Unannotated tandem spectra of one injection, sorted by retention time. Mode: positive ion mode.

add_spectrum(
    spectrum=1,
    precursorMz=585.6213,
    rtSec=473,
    MZ=[470.166, 474.239, 361.198, 471.168, 357.147, 475.250, 401.269, 344.124, 383.303, 510.347, 566.112, 358.108, 567.226, 362.208],
    y=[100, 71, 48, 37, 23, 19, 17, 11, 11, 10, 8, 7, 7, 7]
)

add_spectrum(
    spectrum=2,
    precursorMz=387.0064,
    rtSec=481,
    MZ=[352.282, 370.330, 203.097, 368.305, 376.194, 147.108, 282.272, 334.305, 367.228, 311.103, 376.666, 350.243, 296.142, 314.271],
    y=[100, 41, 32, 18, 10, 10, 9, 9, 8, 7, 6, 5, 5, 5]
)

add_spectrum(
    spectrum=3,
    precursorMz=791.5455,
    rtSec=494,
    MZ=[407.189, 551.199, 744.241, 553.098, 772.108, 745.053, 753.295, 408.189, 743.161, 554.209, 585.115, 771.245, 552.113, 746.219],
    y=[100, 16, 12, 10, 10, 9, 8, 8, 7, 6, 5, 5, 5, 4]
)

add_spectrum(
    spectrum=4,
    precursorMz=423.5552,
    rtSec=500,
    MZ=[405.180, 406.202, 387.265, 350.128, 281.096, 335.188, 306.156, 405.331, 407.243, 251.078, 343.256, 342.129, 350.960, 355.115],
    y=[100, 48, 37, 32, 30, 21, 20, 20, 20, 19, 19, 17, 16, 15]
)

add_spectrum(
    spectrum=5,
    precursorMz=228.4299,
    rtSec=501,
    MZ=[208.990, 186.164, 219.053, 125.083, 158.959, 216.991, 187.929, 216.240, 191.128, 208.206, 220.864, 182.998, 127.074, 183.150],
    y=[100, 70, 55, 54, 40, 38, 34, 29, 29, 29, 27, 26, 19, 18]
)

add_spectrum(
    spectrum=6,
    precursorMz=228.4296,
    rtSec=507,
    MZ=[209.153, 218.928, 191.054, 186.006, 148.982, 184.146, 153.178, 208.122],
    y=[100, 81, 81, 69, 67, 42, 39, 35]
)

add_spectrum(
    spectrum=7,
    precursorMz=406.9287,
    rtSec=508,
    MZ=[203.007, 238.070, 389.273, 334.172, 390.166, 337.187, 387.186, 388.099, 336.277, 320.221, 323.200, 319.163, 388.405, 291.166],
    y=[100, 81, 78, 41, 40, 30, 29, 28, 27, 24, 23, 21, 20, 19]
)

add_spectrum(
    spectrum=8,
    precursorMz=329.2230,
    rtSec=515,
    MZ=[165.072, 309.151, 312.290, 311.180, 284.227, 309.351, 239.956, 291.169, 327.210, 310.092, 199.102, 308.051, 242.116, 238.897],
    y=[100, 85, 69, 50, 39, 29, 28, 24, 23, 23, 23, 22, 21, 21]
)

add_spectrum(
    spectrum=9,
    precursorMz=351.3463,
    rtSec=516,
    MZ=[187.078, 308.264, 282.126, 334.310, 333.143, 331.147, 213.062, 332.144, 193.212, 324.991, 338.053, 159.076, 324.017, 241.179],
    y=[100, 80, 73, 68, 57, 49, 47, 39, 37, 36, 32, 32, 25, 25]
)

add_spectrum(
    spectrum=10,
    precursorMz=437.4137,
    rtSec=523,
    MZ=[303.089, 418.332, 419.230, 304.153, 161.128, 417.212, 408.222, 409.150, 429.148, 421.099, 277.236, 351.115, 418.884, 407.128],
    y=[100, 38, 25, 21, 21, 17, 15, 15, 13, 12, 10, 9, 8, 8]
)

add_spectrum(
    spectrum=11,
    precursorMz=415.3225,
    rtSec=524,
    MZ=[119.119, 295.080, 133.085, 397.170, 277.021, 396.305, 117.070, 134.085, 297.119, 246.978, 279.128, 407.060, 398.360, 246.764],
    y=[100, 19, 18, 18, 10, 7, 6, 6, 5, 5, 5, 4, 4, 4]
)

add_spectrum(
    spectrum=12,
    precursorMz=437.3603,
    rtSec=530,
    MZ=[161.114, 419.144, 418.376, 303.036, 398.765, 408.254, 420.209, 393.102, 418.006, 277.149, 392.104, 401.028, 417.062, 370.151],
    y=[100, 80, 66, 48, 39, 35, 34, 32, 27, 22, 22, 21, 20, 20]
)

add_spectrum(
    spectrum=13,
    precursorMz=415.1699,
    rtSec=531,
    MZ=[397.209, 119.160, 368.169, 395.140, 396.265, 369.229, 379.215, 133.097, 297.084, 405.116, 301.137, 377.153, 287.235, 343.202],
    y=[100, 76, 66, 54, 44, 27, 27, 26, 22, 21, 21, 19, 19, 18]
)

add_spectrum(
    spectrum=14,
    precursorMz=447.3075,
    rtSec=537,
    MZ=[427.274, 429.281, 428.337, 430.310, 247.198, 346.042, 402.084, 411.210, 263.142, 409.265, 410.191, 407.130, 271.197, 379.111],
    y=[100, 98, 67, 21, 20, 13, 11, 11, 9, 8, 7, 6, 6, 6]
)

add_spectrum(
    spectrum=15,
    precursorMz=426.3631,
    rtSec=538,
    MZ=[245.164, 173.127, 174.137, 297.211, 243.207, 244.249, 159.091, 314.139],
    y=[100, 45, 17, 7, 7, 5, 3, 2]
)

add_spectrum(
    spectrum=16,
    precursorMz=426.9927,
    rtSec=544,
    MZ=[245.174, 173.079, 174.105, 246.199, 243.218, 407.317, 297.132, 298.084, 409.344, 244.190, 389.270, 314.027, 265.100],
    y=[100, 37, 22, 12, 8, 6, 5, 4, 3, 3, 2, 2, 2]
)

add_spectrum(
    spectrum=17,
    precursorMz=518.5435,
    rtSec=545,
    MZ=[184.055, 500.262, 501.254, 482.331, 483.388, 502.237, 474.324, 185.060, 449.188, 475.354, 395.243, 499.284, 454.215, 394.208],
    y=[100, 90, 29, 29, 7, 6, 6, 5, 5, 5, 5, 4, 4, 4]
)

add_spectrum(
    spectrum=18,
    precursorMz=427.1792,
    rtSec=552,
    MZ=[245.163, 409.284, 407.268, 173.103, 297.175, 408.256, 300.110, 243.205, 389.221, 391.225, 174.191, 311.141, 410.170, 267.084],
    y=[100, 51, 48, 42, 27, 21, 20, 19, 15, 12, 12, 12, 11, 11]
)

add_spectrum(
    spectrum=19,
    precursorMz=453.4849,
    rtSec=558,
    MZ=[175.099, 436.263, 176.125, 279.177, 194.037, 437.236, 435.244, 434.288, 409.270, 158.123, 392.315, 280.340],
    y=[100, 12, 11, 6, 5, 4, 4, 3, 3, 3, 2, 2]
)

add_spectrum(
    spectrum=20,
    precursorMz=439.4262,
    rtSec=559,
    MZ=[161.081, 421.228, 420.208, 287.088, 422.244, 283.120, 281.156, 372.143, 402.172, 423.229, 282.117, 371.106, 355.096, 419.212],
    y=[100, 53, 20, 19, 19, 16, 16, 14, 12, 12, 12, 11, 11, 11]
)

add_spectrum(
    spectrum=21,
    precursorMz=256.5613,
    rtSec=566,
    MZ=[237.150, 233.914, 186.022, 197.085, 194.005, 236.920, 185.084, 218.995, 210.805, 213.084, 172.867, 238.053, 212.178, 197.991],
    y=[100, 35, 26, 23, 23, 21, 19, 19, 14, 13, 13, 13, 13, 12]
)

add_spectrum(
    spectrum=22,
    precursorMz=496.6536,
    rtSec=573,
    MZ=[478.345, 479.321, 236.151, 480.356, 395.288],
    y=[100, 30, 10, 6, 2]
)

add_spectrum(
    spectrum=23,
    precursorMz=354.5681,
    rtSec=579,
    MZ=[336.330, 294.318, 337.313, 295.302, 312.323, 266.261],
    y=[100, 42, 21, 8, 4, 2]
)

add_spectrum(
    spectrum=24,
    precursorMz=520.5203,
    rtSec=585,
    MZ=[502.301, 184.071, 503.292, 504.317, 365.139, 185.105, 315.066],
    y=[100, 29, 29, 5, 2, 2, 2]
)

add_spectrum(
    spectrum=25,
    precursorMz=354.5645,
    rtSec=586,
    MZ=[336.327, 294.315, 337.282, 295.272, 307.036, 312.278, 252.210, 240.142, 335.120],
    y=[100, 43, 16, 11, 5, 2, 2, 2, 2]
)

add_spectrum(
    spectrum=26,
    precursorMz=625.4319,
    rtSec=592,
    MZ=[349.116, 419.176, 469.159, 350.208, 470.122, 299.152, 351.139, 471.082, 263.035, 420.179, 192.986, 421.193, 622.334, 229.060],
    y=[100, 63, 50, 20, 19, 16, 15, 8, 8, 7, 7, 6, 6, 5]
)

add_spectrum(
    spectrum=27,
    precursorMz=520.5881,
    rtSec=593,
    MZ=[502.320, 503.217, 184.055, 315.138, 504.330, 407.223, 325.145, 460.347, 356.313, 177.074, 461.218, 501.308, 487.303, 245.125],
    y=[100, 31, 26, 14, 7, 7, 5, 5, 5, 5, 5, 5, 4, 4]
)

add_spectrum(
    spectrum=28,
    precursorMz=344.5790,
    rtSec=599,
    MZ=[120.135, 300.327, 240.251, 301.286, 244.973, 266.167, 217.084, 121.130, 122.140, 298.311, 327.206, 283.171, 284.218, 282.308],
    y=[100, 77, 17, 15, 13, 9, 7, 7, 5, 5, 5, 4, 4, 3]
)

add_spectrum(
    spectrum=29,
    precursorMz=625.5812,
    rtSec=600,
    MZ=[419.146, 349.103, 498.344, 469.163, 420.133, 607.375, 480.373, 578.037, 607.090, 299.123, 393.176, 593.203, 481.353, 606.095],
    y=[100, 74, 36, 28, 26, 21, 16, 13, 13, 13, 12, 11, 10, 10]
)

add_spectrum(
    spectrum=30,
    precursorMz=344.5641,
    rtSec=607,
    MZ=[120.129, 240.216, 187.218, 326.054, 277.120, 215.100, 282.332, 300.365, 245.941, 244.966, 275.145, 289.151, 322.222, 327.386],
    y=[100, 85, 50, 34, 33, 31, 31, 30, 30, 29, 28, 26, 24, 24]
)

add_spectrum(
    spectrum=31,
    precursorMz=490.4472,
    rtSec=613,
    MZ=[472.302, 473.244, 454.303, 447.324, 455.278, 436.263, 471.290, 432.273, 429.323, 292.088, 291.107, 256.003, 412.287, 470.174],
    y=[100, 86, 59, 37, 21, 14, 11, 9, 8, 8, 5, 5, 5, 4]
)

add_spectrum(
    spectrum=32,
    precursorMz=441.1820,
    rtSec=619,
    MZ=[238.061, 245.179, 173.111, 239.103, 423.237, 174.076, 422.213, 243.200, 368.299, 311.156, 170.038, 246.163, 297.213, 285.143],
    y=[100, 60, 55, 22, 17, 17, 15, 12, 12, 10, 9, 9, 6, 6]
)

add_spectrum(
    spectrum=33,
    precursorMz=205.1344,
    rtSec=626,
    MZ=[149.056, 123.121, 121.163, 186.998, 118.022, 180.877, 163.177, 162.022, 196.115, 148.109, 189.146, 150.058],
    y=[100, 19, 8, 7, 6, 6, 6, 5, 4, 4, 3, 3]
)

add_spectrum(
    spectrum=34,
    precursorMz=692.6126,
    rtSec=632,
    MZ=[674.345, 634.294, 675.360, 579.267, 352.149, 635.284, 565.260, 350.239, 567.203, 592.321, 463.246, 561.256, 580.265, 368.228],
    y=[100, 76, 42, 33, 31, 25, 22, 18, 11, 10, 9, 9, 9, 8]
)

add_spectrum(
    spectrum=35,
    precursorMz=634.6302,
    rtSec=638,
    MZ=[521.228, 336.141, 421.181, 549.262, 308.125, 522.200, 337.133, 449.212, 422.181, 550.255, 354.186, 338.197, 309.141, 218.060],
    y=[100, 88, 61, 59, 40, 24, 16, 16, 12, 12, 7, 7, 6, 4]
)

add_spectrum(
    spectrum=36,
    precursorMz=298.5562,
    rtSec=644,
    MZ=[279.254, 296.303, 293.777, 270.334, 211.116, 234.834, 187.116, 273.734, 243.147, 167.147, 281.129, 172.209, 280.209, 136.991],
    y=[100, 63, 50, 38, 29, 28, 25, 24, 24, 22, 22, 19, 16, 15]
)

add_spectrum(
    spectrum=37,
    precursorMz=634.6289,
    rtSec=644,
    MZ=[521.240, 617.312, 336.140, 308.149, 522.221, 421.228, 549.303, 449.247, 337.141, 618.283, 550.296, 507.212, 218.081, 335.156],
    y=[100, 47, 46, 29, 24, 21, 20, 11, 10, 7, 6, 6, 6, 5]
)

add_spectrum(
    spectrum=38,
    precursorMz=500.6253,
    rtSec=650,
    MZ=[482.362, 483.368, 236.136, 485.221, 484.320],
    y=[100, 29, 11, 9, 5]
)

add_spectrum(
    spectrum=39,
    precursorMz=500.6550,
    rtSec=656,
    MZ=[419.209, 482.374, 485.297, 421.248, 483.367, 359.163, 420.212, 422.203, 236.066, 291.162, 269.004, 484.363, 481.207, 481.458],
    y=[100, 88, 81, 43, 34, 24, 23, 10, 7, 6, 5, 5, 4, 3]
)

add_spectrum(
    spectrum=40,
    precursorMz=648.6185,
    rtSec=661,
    MZ=[535.253, 463.223, 435.238, 336.183, 549.260, 322.150, 536.208, 436.216, 337.191, 464.256, 449.247, 250.075, 218.184, 620.299],
    y=[100, 78, 68, 58, 30, 29, 27, 19, 15, 14, 14, 12, 8, 7]
)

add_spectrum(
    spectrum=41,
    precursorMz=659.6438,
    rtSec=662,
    MZ=[642.351, 641.418, 303.260, 641.131, 428.278, 643.361, 232.078, 513.355, 377.319, 451.203, 644.319, 411.201, 359.183, 400.235],
    y=[100, 47, 39, 28, 28, 27, 27, 21, 19, 16, 16, 14, 13, 13]
)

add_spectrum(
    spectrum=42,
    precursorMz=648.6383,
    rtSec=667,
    MZ=[535.235, 521.207, 308.144, 336.146, 563.288, 350.169, 435.214, 421.221, 463.261, 536.250, 218.115, 564.293, 337.181, 232.170],
    y=[100, 68, 60, 57, 52, 51, 27, 27, 26, 22, 15, 14, 14, 13]
)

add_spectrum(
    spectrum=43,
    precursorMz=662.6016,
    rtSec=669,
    MZ=[549.273, 336.162, 449.243, 550.246, 337.164, 218.086, 354.172, 450.270, 551.183, 477.258, 236.059, 338.146, 467.221],
    y=[100, 98, 39, 23, 19, 13, 9, 6, 4, 3, 3, 3, 2]
)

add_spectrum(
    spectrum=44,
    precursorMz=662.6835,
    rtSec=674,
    MZ=[336.136, 549.235, 550.251, 449.214, 337.180, 354.146, 218.060, 450.209, 219.107, 236.124, 338.147, 551.268, 355.124],
    y=[100, 91, 30, 25, 18, 10, 9, 6, 5, 5, 5, 3, 2]
)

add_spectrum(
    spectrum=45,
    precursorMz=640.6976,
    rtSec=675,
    MZ=[196.087, 214.103, 527.221, 427.187, 197.111, 612.288, 528.311, 314.140, 613.329, 315.198, 428.268, 622.449, 445.167, 561.366],
    y=[100, 39, 22, 20, 14, 12, 12, 9, 7, 7, 5, 5, 4, 3]
)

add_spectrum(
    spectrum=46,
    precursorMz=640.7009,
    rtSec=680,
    MZ=[196.134, 214.121, 527.277, 427.241, 612.293, 197.093, 428.278, 186.158, 528.273, 445.186, 529.241, 215.168, 613.297, 314.069],
    y=[100, 46, 35, 26, 17, 12, 8, 7, 6, 5, 4, 4, 4, 2]
)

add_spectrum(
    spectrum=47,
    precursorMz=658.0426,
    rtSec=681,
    MZ=[640.353, 641.290, 642.303],
    y=[100, 43, 7]
)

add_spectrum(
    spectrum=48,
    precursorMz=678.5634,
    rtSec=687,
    MZ=[676.334, 565.218, 563.258, 465.224, 352.112, 336.156, 549.247, 564.256, 350.202, 463.227, 566.246, 550.252, 337.190, 354.109],
    y=[100, 100, 88, 53, 47, 41, 35, 32, 24, 23, 20, 16, 11, 8]
)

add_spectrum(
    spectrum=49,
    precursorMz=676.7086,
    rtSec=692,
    MZ=[563.272, 336.176, 549.268, 350.183, 463.276, 564.271, 449.217, 337.100, 351.210, 550.245, 218.083, 354.140, 232.111, 464.240],
    y=[100, 80, 49, 41, 29, 18, 17, 14, 14, 14, 11, 9, 7, 7]
)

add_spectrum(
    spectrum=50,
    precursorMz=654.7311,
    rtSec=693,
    MZ=[196.138, 210.131, 214.096, 541.250, 441.312, 527.266, 228.111, 542.271, 626.324, 314.189, 197.117, 211.128, 427.182, 186.086],
    y=[100, 68, 53, 37, 26, 21, 19, 16, 14, 12, 10, 10, 9, 7]
)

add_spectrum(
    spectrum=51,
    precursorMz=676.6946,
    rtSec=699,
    MZ=[336.159, 563.246, 549.263, 350.168, 463.257, 337.141, 564.261, 218.091, 351.183, 354.170, 449.117, 550.218, 464.255, 368.170],
    y=[100, 96, 52, 40, 36, 24, 19, 17, 15, 14, 12, 8, 7, 6]
)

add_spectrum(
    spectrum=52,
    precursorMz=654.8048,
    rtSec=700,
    MZ=[210.164, 196.148, 214.135, 441.237, 527.286, 228.156, 541.299, 211.144, 626.239, 197.131, 215.094, 542.352, 442.249, 427.275],
    y=[100, 98, 54, 37, 33, 30, 18, 13, 12, 12, 10, 10, 9, 8]
)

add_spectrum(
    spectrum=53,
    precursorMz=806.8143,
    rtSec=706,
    MZ=[645.279, 384.155, 545.222, 646.256, 385.124, 266.115, 546.173, 402.150, 284.175, 563.213, 386.192, 647.232],
    y=[100, 78, 34, 31, 18, 12, 11, 6, 6, 4, 4, 3]
)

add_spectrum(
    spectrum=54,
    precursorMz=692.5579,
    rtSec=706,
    MZ=[579.229, 352.114, 479.232, 366.140, 565.265, 580.195, 465.187, 566.193, 367.112, 480.148, 353.115, 234.070, 368.116, 578.483],
    y=[100, 70, 48, 48, 43, 23, 19, 14, 11, 11, 8, 8, 6, 5]
)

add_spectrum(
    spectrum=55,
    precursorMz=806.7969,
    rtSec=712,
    MZ=[645.261, 384.182, 545.224, 646.255, 385.193, 546.256, 266.089, 284.124, 647.228, 402.151, 386.085, 547.204],
    y=[100, 80, 35, 30, 25, 9, 9, 6, 5, 4, 3, 2]
)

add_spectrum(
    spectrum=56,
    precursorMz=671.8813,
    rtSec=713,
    MZ=[654.356, 655.301, 656.302],
    y=[100, 39, 3]
)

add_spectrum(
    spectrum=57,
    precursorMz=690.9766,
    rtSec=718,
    MZ=[563.290, 350.180, 577.281, 336.174, 463.250, 564.256, 351.161, 477.264, 578.291, 232.163, 464.252, 368.162, 218.116, 337.201],
    y=[100, 81, 52, 49, 31, 24, 14, 12, 11, 11, 9, 9, 6, 6]
)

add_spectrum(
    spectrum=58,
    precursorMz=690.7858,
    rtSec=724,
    MZ=[563.265, 350.173, 577.307, 336.152, 463.274, 564.230, 351.168, 477.207, 578.310, 232.142, 368.169, 337.153, 464.233, 218.069],
    y=[100, 95, 56, 42, 33, 26, 21, 17, 14, 13, 8, 7, 6, 6]
)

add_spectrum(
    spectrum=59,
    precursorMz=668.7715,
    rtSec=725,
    MZ=[210.148, 228.121, 541.296, 196.125, 555.250, 441.222, 640.387, 211.092, 214.148, 542.328, 200.155, 442.284, 328.110, 455.285],
    y=[100, 28, 22, 19, 16, 12, 11, 10, 10, 7, 7, 6, 6, 4]
)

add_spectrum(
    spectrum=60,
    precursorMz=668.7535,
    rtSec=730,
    MZ=[210.125, 541.323, 228.143, 196.118, 441.277, 214.087, 555.247, 640.294, 211.119, 542.326, 455.297, 200.097, 556.247, 458.972],
    y=[100, 53, 32, 30, 22, 18, 16, 15, 15, 14, 12, 12, 7, 5]
)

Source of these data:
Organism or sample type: Fungi
Acquired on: amaZon X
Preparation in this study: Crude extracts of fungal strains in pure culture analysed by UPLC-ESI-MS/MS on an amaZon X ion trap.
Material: crude extract of pure fungal culture
Setting: root endosphere isolate
Method: UPLC-ESI-MS/MS, amaZon X
Data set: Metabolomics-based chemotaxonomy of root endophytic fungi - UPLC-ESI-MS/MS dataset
